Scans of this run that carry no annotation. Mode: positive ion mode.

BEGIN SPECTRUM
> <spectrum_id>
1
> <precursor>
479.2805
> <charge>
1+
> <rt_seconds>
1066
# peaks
434.2570,1000
435.2586,524
449.2784,341
436.2632,164
163.0707,148
450.2936,139
419.2323,121
81.8765,109
406.2282,89
407.2373,79
445.7927,60
197.0808,58
333.1170,55
155.0668,54
337.1541,48
217.9848,46
386.2657,45
309.1654,45
448.2735,41
END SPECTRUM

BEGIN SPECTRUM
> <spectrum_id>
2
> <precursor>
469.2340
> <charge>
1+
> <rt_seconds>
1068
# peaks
469.2332,1000
266.8874,198
90.9761,183
411.2595,168
265.9583,165
206.0991,152
303.1547,149
319.1082,140
129.9847,126
197.8426,114
151.0728,112
290.8976,110
76.9966,101
464.7823,92
410.0306,87
323.8105,70
168.0333,61
197.9621,59
382.1263,57
443.2415,54
369.2151,51
216.9209,50
427.0223,49
466.7702,49
209.1714,35
155.0359,35
237.1458,34
280.1417,28
END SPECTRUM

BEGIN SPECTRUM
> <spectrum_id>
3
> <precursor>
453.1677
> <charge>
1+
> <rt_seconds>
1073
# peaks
453.1672,1000
181.0031,17
256.1182,16
409.3204,15
184.0641,14
69.0311,13
391.2028,12
398.2238,11
440.7417,10
127.0056,9
392.2051,8
266.2071,8
82.9449,8
259.0883,8
90.9747,8
244.0980,7
352.8304,7
319.1085,5
END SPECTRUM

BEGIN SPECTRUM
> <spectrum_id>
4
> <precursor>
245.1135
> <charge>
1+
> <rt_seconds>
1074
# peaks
117.0007,1000
106.0862,851
141.8949,840
115.0742,628
80.9482,511
160.9880,469
200.0285,459
109.0632,454
79.0527,386
146.1013,322
79.9803,225
167.1596,210
170.7864,161
83.9979,103
141.9304,76
117.0396,59
106.1163,57
170.8887,45
141.9642,43
END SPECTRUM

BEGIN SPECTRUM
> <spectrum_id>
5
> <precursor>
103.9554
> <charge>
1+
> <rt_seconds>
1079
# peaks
60.0814,1000
62.9820,956
64.9764,920
78.0403,697
66.0453,548
END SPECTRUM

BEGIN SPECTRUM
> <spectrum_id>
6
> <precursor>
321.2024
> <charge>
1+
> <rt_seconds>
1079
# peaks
321.2020,1000
290.1701,64
221.1472,53
189.0407,42
233.0691,37
206.0910,33
290.7189,18
168.1030,14
277.0906,7
239.8549,6
END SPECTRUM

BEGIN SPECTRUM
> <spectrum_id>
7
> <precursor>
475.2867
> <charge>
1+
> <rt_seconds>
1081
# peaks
475.2837,1000
90.9754,367
80.9469,141
130.9166,120
60.0429,105
339.1518,103
434.1005,101
446.2656,94
93.0674,90
154.0895,83
407.2098,73
212.9703,69
63.0611,64
253.1406,53
301.1743,52
433.2359,49
433.8942,48
287.1528,43
435.1530,37
60.0796,35
400.1964,34
376.6668,31
220.8836,31
403.2514,30
273.7763,27
340.2717,26
339.8544,23
352.1432,22
END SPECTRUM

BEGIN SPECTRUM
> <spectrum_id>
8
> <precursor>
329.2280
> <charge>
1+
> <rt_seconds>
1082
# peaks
329.2274,1000
87.0440,322
98.9818,238
64.9769,154
168.1373,120
201.8836,115
157.8732,82
82.9426,40
91.1075,24
154.1274,21
155.0121,14
99.0222,13
END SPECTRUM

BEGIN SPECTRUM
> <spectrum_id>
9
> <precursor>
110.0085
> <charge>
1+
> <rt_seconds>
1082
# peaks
68.9828,1000
69.2279,182
69.0037,98
61.3163,88
83.9405,82
END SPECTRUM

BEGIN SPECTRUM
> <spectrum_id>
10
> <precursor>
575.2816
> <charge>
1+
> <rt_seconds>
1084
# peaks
575.2800,1000
356.2570,59
348.9379,50
236.1388,44
388.2192,41
155.0665,39
167.1416,37
422.8085,35
226.9490,30
389.2213,30
423.1052,29
344.1768,29
461.7918,24
332.9333,24
272.2547,23
285.1031,22
530.7549,22
462.8047,22
441.0763,20
465.0552,19
307.8698,19
295.2445,19
137.0656,16
513.2731,13
468.8414,12
376.2518,12
506.7454,10
487.6884,7
END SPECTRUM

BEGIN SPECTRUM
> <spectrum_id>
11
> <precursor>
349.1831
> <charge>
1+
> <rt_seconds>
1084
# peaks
349.1833,1000
303.1293,366
122.0647,251
69.0704,249
293.1375,135
287.1952,98
214.8558,87
333.1984,79
317.1694,79
290.2369,78
242.8502,65
209.2117,58
242.2198,31
112.8538,31
186.1150,27
303.1989,20
334.6679,20
333.2360,16
END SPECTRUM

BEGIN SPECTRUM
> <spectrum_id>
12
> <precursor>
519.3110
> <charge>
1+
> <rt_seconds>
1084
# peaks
519.3123,1000
384.8504,86
92.9898,53
162.0195,52
124.0476,44
382.8315,43
277.1341,42
82.9432,40
372.2723,37
398.9996,35
261.1085,26
388.8731,25
453.1790,23
445.2288,22
481.0869,21
504.2668,20
327.2496,19
502.3218,18
342.2832,17
454.6627,16
126.0493,15
367.2067,14
198.0473,12
501.5385,12
496.5759,12
445.7942,11
388.6503,10
END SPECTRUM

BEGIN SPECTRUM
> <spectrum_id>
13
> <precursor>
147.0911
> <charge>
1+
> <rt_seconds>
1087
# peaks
147.0898,1000
122.0835,603
107.0591,385
77.0382,333
132.0670,285
62.9344,270
131.0581,269
64.9269,268
108.0635,213
105.9520,208
101.9617,172
135.9978,130
103.0887,98
99.8961,92
107.1080,28
END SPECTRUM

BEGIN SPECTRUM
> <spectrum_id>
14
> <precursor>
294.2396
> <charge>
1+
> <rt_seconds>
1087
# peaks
294.2386,1000
90.9761,953
212.8273,283
261.1484,245
177.0859,202
80.9945,177
128.1036,164
81.0542,139
188.1181,118
80.9457,115
133.0649,91
98.9662,46
END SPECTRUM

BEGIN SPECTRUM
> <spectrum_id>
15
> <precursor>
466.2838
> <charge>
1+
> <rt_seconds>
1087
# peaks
466.2820,1000
332.1270,203
380.2295,173
226.1122,170
436.2375,136
330.8384,131
240.0905,115
435.2985,114
136.0840,87
164.0738,82
331.8548,75
400.7535,75
250.1624,72
93.0304,64
208.1372,63
398.8591,61
327.0415,60
350.8191,59
365.1555,57
249.1440,40
379.2370,40
422.2200,38
385.1393,28
126.1026,25
336.9207,22
394.2948,20
240.1238,15
421.1902,15
END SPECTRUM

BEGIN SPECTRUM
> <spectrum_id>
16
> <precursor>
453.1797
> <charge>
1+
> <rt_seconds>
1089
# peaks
453.1849,1000
205.0450,85
135.0771,77
133.0636,67
306.9214,66
139.0347,61
143.0292,51
317.9427,44
108.0539,43
435.2057,40
101.0579,37
319.1131,35
97.0246,34
152.0804,34
335.0980,32
219.1408,29
351.2426,23
164.9512,20
311.1498,14
339.0739,14
435.0905,14
422.2652,13
245.8270,12
417.2654,11
441.2369,11
419.2718,10
246.8551,10
END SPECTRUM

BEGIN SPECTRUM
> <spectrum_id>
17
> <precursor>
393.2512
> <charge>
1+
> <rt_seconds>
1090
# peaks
361.2364,1000
343.2210,810
90.9748,614
336.8549,451
309.2485,334
179.0645,311
375.2437,288
362.2343,277
179.0375,270
84.9104,266
260.9064,250
279.1519,246
130.1594,228
195.0633,223
214.8929,212
250.9772,178
361.1814,152
111.0790,150
359.8246,149
337.1280,145
351.0881,131
335.2149,123
307.1845,111
309.9619,103
105.0270,93
219.0963,71
91.0007,68
351.9163,56
END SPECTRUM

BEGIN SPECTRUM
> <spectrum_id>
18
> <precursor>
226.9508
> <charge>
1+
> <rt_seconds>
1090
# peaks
60.0807,1000
84.9590,674
71.0468,502
90.9759,182
81.0686,167
153.0535,163
135.0966,134
186.1069,83
167.0159,44
84.9894,44
END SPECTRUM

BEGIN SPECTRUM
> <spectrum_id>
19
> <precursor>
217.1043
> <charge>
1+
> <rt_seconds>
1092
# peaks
217.1039,1000
90.9761,481
128.8710,335
160.0756,327
185.9824,258
111.0419,257
186.0010,90
128.8987,59
91.0137,26
END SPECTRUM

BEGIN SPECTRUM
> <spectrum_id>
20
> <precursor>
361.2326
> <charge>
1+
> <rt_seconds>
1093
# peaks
90.9761,1000
361.2325,543
136.0622,418
217.1435,333
315.1678,248
342.4253,203
331.1881,163
191.0633,163
344.3095,160
209.1153,142
158.9633,116
307.2719,78
228.8889,76
314.8814,76
136.0896,65
91.0059,58
286.6873,56
345.2071,56
END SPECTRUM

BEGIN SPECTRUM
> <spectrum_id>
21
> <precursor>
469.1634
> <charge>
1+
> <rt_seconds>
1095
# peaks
168.0349,1000
245.0634,925
90.9746,914
124.9890,870
208.9984,742
265.9583,688
283.1127,679
315.1893,673
151.0715,669
353.1194,562
247.1271,532
196.9608,483
437.2607,453
368.1111,429
275.1512,425
411.1778,330
334.9085,323
393.1323,294
302.8622,272
138.0654,270
339.2506,198
367.3462,192
190.9492,153
197.0435,144
266.2417,130
425.1480,100
END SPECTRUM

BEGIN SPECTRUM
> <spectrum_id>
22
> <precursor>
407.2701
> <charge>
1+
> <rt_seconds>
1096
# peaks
375.2509,1000
81.0174,519
339.1461,421
93.0327,376
237.1042,376
90.9755,370
123.0198,360
261.1091,355
376.2572,350
93.0687,323
407.2721,322
250.1776,319
206.0862,318
204.9613,304
350.1754,268
272.9812,268
82.9442,251
391.2420,240
392.2419,239
196.0918,236
265.0725,196
207.1000,176
269.1751,174
391.1875,148
380.1989,137
137.0620,117
371.1565,116
375.2133,111
END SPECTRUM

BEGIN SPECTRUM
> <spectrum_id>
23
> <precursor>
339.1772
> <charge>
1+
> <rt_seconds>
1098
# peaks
155.1429,1000
159.0984,639
128.0611,245
64.9754,237
141.0890,220
268.1011,214
218.8391,208
109.0989,202
269.2667,197
96.0861,183
204.9487,180
153.0860,137
240.2292,121
307.1935,115
185.1349,104
107.0842,103
102.0615,94
295.2385,91
307.9620,71
280.9305,60
228.9715,47
204.9757,45
159.1522,43
END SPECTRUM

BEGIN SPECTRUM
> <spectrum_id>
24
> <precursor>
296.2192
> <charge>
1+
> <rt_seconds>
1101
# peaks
296.2189,1000
100.0861,480
162.0996,430
184.8868,379
158.1887,376
186.2208,375
71.0840,363
134.0663,255
165.1600,199
148.0773,192
196.1675,180
195.0051,162
242.2804,156
268.1512,147
158.8534,141
100.1042,108
224.1010,87
62.0540,79
148.0925,77
211.7937,58
147.0079,52
134.0895,42
END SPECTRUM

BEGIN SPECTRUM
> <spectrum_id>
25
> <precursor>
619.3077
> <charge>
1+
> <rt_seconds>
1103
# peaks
619.3055,1000
517.7818,75
280.8907,74
348.8749,68
288.9167,64
555.8149,63
289.9070,44
366.9103,41
281.9333,39
433.0569,39
488.7174,29
505.7646,29
592.3416,27
220.9313,25
528.7734,25
465.2555,19
508.7532,17
575.3168,16
616.4854,16
136.0490,15
372.8025,13
405.1812,11
276.7621,10
600.7272,8
346.9870,7
517.8644,7
281.7531,7
END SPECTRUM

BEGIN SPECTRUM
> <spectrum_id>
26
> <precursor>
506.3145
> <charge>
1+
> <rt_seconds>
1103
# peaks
506.3151,1000
221.0213,203
451.1870,179
279.1143,125
140.1440,115
462.2588,115
333.2552,108
446.7904,94
449.2678,71
158.9639,71
244.9123,60
287.9034,59
319.1411,51
474.3180,50
427.3520,44
421.2315,44
490.1547,42
354.8826,41
242.0674,40
302.8826,38
303.9582,36
247.1129,34
248.8798,31
245.8144,30
451.2463,26
209.9015,24
221.0632,23
245.8758,22
END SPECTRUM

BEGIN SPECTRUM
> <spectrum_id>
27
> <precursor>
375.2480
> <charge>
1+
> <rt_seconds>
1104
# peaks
344.2268,1000
146.9068,545
75.0244,488
60.0812,409
343.2181,409
219.0403,396
167.0660,344
226.9030,325
347.2065,325
289.2131,307
179.9957,292
320.1819,179
267.8929,146
290.2333,126
290.2080,110
187.0464,90
329.2343,90
347.2370,86
146.9399,79
132.1603,76
344.2878,67
226.9291,63
150.0590,61
END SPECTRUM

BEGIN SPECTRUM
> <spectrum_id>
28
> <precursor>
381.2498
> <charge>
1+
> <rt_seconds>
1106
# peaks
191.0835,1000
191.0999,900
309.1757,799
381.2467,758
177.1613,615
314.8330,605
255.0886,564
90.9740,463
98.9152,461
241.0408,414
324.2570,411
217.1932,390
323.2582,363
318.2035,324
214.9931,312
246.8725,302
156.0995,214
352.9788,177
266.1796,160
236.1272,148
226.9486,112
83.0095,106
329.0879,99
64.9512,83
203.1422,83
272.7430,74
349.2309,70
133.0074,63
END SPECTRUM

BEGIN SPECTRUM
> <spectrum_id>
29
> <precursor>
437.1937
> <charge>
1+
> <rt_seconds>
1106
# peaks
437.1951,1000
82.9438,464
354.1713,302
220.9309,281
407.2762,264
64.9771,256
279.1527,240
405.1646,220
221.1160,217
284.8778,162
308.0499,162
126.0480,134
395.2732,118
303.1523,104
353.2239,103
223.1332,100
406.3371,98
333.2784,59
380.3426,57
82.9819,49
411.9100,46
90.9745,45
277.1686,44
220.9603,43
211.0928,38
360.9470,36
317.9509,35
308.3116,34
END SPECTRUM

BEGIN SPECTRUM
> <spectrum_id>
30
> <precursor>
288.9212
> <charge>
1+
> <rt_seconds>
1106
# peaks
90.9785,1000
102.0900,522
183.0888,387
259.1610,376
73.0624,359
186.1259,337
106.0825,325
229.2341,248
88.0756,242
128.0616,238
226.2141,194
244.1671,178
107.9642,153
83.0820,125
84.9122,95
222.9513,79
91.0197,76
259.1947,63
224.9403,47
91.0302,43
END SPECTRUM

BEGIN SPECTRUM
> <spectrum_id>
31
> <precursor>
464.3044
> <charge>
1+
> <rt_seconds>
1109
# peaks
464.3035,1000
237.1051,74
277.1367,61
444.2675,55
194.9326,39
126.0498,36
90.9739,36
445.1030,35
333.2885,33
81.0713,33
369.0847,32
376.1108,30
387.2867,23
199.1110,23
428.2931,22
391.7157,21
365.2202,21
185.8872,19
391.8990,19
261.1464,17
358.0896,13
123.1520,8
294.6823,7
406.7859,7
277.2118,7
END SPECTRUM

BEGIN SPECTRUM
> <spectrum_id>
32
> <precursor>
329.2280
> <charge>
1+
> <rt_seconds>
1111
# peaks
329.2277,1000
119.0854,324
212.2368,190
69.0420,68
67.0146,61
168.8921,41
249.0728,41
84.0429,32
189.0887,26
284.1665,25
219.0415,17
246.8682,15
120.0943,15
END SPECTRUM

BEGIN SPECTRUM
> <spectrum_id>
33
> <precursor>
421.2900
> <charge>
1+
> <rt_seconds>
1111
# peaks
421.2912,1000
151.0356,246
389.2655,219
90.9751,196
356.1376,151
329.8341,146
220.9322,125
288.9197,124
405.2003,114
391.2348,101
389.1885,97
322.2028,90
82.9422,89
80.9481,62
376.2950,61
336.2232,60
239.9340,58
371.2168,53
278.8963,51
239.1219,46
389.3521,45
279.3090,45
391.3153,45
387.2476,44
265.0817,43
287.1558,38
205.2609,27
377.8925,22
END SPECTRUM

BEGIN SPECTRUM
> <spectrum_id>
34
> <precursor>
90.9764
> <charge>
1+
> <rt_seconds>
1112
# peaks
76.7711,1000
81.3542,300
END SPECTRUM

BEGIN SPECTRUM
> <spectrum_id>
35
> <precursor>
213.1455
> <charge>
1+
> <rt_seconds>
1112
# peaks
84.9582,1000
93.0685,567
159.1147,458
97.9443,387
98.1043,379
140.9178,352
145.0983,322
157.1482,177
172.1209,114
192.0373,67
85.9833,63
93.1202,62
84.9956,47
118.0498,43
END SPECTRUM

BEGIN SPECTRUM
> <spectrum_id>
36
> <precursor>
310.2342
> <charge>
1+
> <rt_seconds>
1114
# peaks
310.2313,1000
60.0570,429
239.2340,374
85.0996,321
209.9352,161
253.1193,153
139.8836,141
80.0497,119
281.0989,105
210.1169,83
293.2096,45
END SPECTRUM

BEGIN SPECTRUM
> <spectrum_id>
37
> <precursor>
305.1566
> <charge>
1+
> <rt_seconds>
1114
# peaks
305.1567,1000
73.0630,64
83.0096,44
97.0663,43
125.9965,37
90.9734,31
243.1352,30
273.1806,23
186.1387,15
245.0316,11
290.3056,10
223.1651,9
273.2068,9
193.0853,9
END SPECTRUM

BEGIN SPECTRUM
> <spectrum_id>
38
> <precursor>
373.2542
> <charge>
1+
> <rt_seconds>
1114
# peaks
373.2538,1000
259.1266,211
344.2224,148
147.0707,124
82.9450,112
164.9277,105
357.1984,53
203.1025,33
343.3141,18
146.9931,14
312.2259,13
294.0323,11
82.9776,10
END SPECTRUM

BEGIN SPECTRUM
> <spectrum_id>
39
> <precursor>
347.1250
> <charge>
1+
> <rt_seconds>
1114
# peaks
69.0331,1000
89.0581,896
64.9779,635
165.0893,550
241.0453,452
146.9111,442
259.1052,422
247.0925,352
90.9742,333
138.9010,241
255.0407,200
305.2864,130
69.0543,105
89.0883,95
69.0689,67
275.2376,66
65.0107,46
247.1429,45
END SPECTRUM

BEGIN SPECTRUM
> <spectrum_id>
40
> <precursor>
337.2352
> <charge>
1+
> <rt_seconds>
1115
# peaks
84.0789,1000
337.2366,979
307.1851,964
178.0914,641
81.0666,567
155.0671,563
212.1962,498
111.0040,491
151.1088,392
275.1594,383
184.8880,353
281.1708,234
306.2077,229
200.2038,220
183.8796,200
272.0745,161
324.9112,155
178.1168,121
293.2568,57
155.1190,50
307.2612,45
189.8019,40
END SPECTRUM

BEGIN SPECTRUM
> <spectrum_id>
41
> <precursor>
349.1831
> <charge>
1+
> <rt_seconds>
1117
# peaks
349.1819,1000
319.2194,190
293.1326,139
179.1060,122
251.0906,108
303.1762,93
319.1983,81
281.1593,37
83.0502,34
154.8237,31
END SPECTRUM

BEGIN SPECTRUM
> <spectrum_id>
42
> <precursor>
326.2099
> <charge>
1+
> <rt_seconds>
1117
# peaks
84.0680,1000
88.0764,542
171.0777,460
60.0818,379
72.0431,333
191.2112,290
186.2204,215
254.2894,192
233.0332,177
229.0214,81
197.9610,61
84.1072,56
258.1344,55
END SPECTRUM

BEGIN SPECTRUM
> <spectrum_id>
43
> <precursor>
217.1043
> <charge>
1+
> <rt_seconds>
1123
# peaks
217.1023,1000
80.9462,638
106.0637,387
128.0604,385
62.9804,318
84.9596,220
115.0050,191
114.9707,168
115.9614,124
205.8153,113
82.9426,103
203.2246,70
165.0701,37
128.0981,29
182.0458,27
END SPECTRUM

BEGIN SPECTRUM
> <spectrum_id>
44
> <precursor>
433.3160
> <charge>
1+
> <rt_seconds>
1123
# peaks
433.3169,1000
137.0936,334
90.9754,261
312.7780,258
212.1239,168
403.2731,151
121.1001,131
344.8442,128
261.1462,125
181.0900,116
390.2081,114
297.0653,111
335.1761,109
231.1355,107
320.2568,94
190.8370,92
191.9991,82
217.1183,78
357.3251,76
374.3935,54
375.2090,38
151.0677,32
91.0031,31
402.9565,30
161.1680,22
91.0164,19
212.1663,18
390.2431,18
END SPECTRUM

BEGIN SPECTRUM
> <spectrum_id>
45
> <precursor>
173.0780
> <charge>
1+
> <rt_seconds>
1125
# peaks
85.9530,1000
70.9789,335
155.0500,270
159.0666,262
77.0227,207
145.0734,104
101.9052,73
END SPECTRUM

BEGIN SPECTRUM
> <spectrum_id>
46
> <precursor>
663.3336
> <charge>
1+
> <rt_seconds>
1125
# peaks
663.3337,1000
444.8234,63
288.9199,61
391.8463,54
306.8884,54
619.9733,47
608.3876,44
482.8566,41
543.3754,37
363.2049,31
527.8708,24
226.9514,23
390.8587,23
530.0452,20
156.0656,16
62.9893,15
634.0790,15
596.8367,13
564.7941,12
189.0071,12
354.2351,11
495.2500,11
280.8887,9
543.4205,9
482.3309,9
403.2708,8
END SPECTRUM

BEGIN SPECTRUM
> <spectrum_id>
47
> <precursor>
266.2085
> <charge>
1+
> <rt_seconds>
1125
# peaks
112.9898,1000
134.0327,906
144.9878,817
98.9826,727
73.0275,583
249.0631,560
182.8577,365
251.0813,332
81.0677,314
228.8682,263
85.9959,192
81.0837,131
160.0918,117
134.0668,101
145.0193,96
158.9081,87
113.0352,78
249.0946,65
73.0657,57
END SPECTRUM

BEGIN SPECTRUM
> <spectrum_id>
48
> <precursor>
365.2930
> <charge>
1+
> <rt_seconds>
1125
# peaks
240.2309,1000
307.2719,464
126.0518,360
252.9037,347
144.0624,323
262.2117,272
356.0990,128
263.1576,80
263.0046,64
262.9821,58
308.0234,49
262.2435,49
360.9987,49
268.0444,45
END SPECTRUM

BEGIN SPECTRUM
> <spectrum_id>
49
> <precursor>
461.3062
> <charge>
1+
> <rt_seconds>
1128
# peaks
461.3074,1000
346.0305,94
347.1856,77
445.2545,70
189.0478,65
210.9885,54
129.0538,47
431.1976,44
201.1595,41
375.2527,39
242.9454,38
327.9371,33
349.7353,30
383.0905,28
277.1378,24
235.0914,20
262.8559,18
280.9668,18
276.2977,16
458.5599,13
278.8959,10
329.7778,10
359.8231,9
349.7646,8
170.1278,8
356.7421,6
327.8893,6
291.1583,6
END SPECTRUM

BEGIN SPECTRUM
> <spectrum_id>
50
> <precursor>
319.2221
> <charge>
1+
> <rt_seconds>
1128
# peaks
319.2220,1000
311.1192,835
211.0986,563
86.1031,470
139.0709,394
184.8852,389
121.0998,351
104.0206,333
69.0693,322
265.1707,293
275.1587,270
111.1154,130
130.1062,111
72.0288,87
262.1817,61
233.7577,57
80.9929,50
117.8794,47
113.8838,46
311.2193,37
END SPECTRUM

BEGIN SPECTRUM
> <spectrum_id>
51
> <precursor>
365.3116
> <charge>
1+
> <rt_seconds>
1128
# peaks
365.3114,1000
80.9477,456
233.0674,362
71.0831,316
81.0159,314
308.3104,307
100.9887,301
194.1140,293
339.3141,283
165.0587,249
126.0476,163
305.1675,133
241.2349,132
251.1207,128
308.2729,125
128.9947,122
171.0359,118
264.2196,106
299.1610,87
213.0073,87
126.0138,86
245.1357,81
186.1434,71
242.8495,52
251.1518,47
283.3336,43
169.9785,38
301.2718,37
END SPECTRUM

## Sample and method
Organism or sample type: Homo sapiens
Instrument: 6540 Q-TOF LC/MS
Sample: time: 16 h; material: MAIT cells (CD161+ TCR Va7.2+), intracellular extract; treatment: IL-12/IL-18 plus anti-CD3/CD28
Data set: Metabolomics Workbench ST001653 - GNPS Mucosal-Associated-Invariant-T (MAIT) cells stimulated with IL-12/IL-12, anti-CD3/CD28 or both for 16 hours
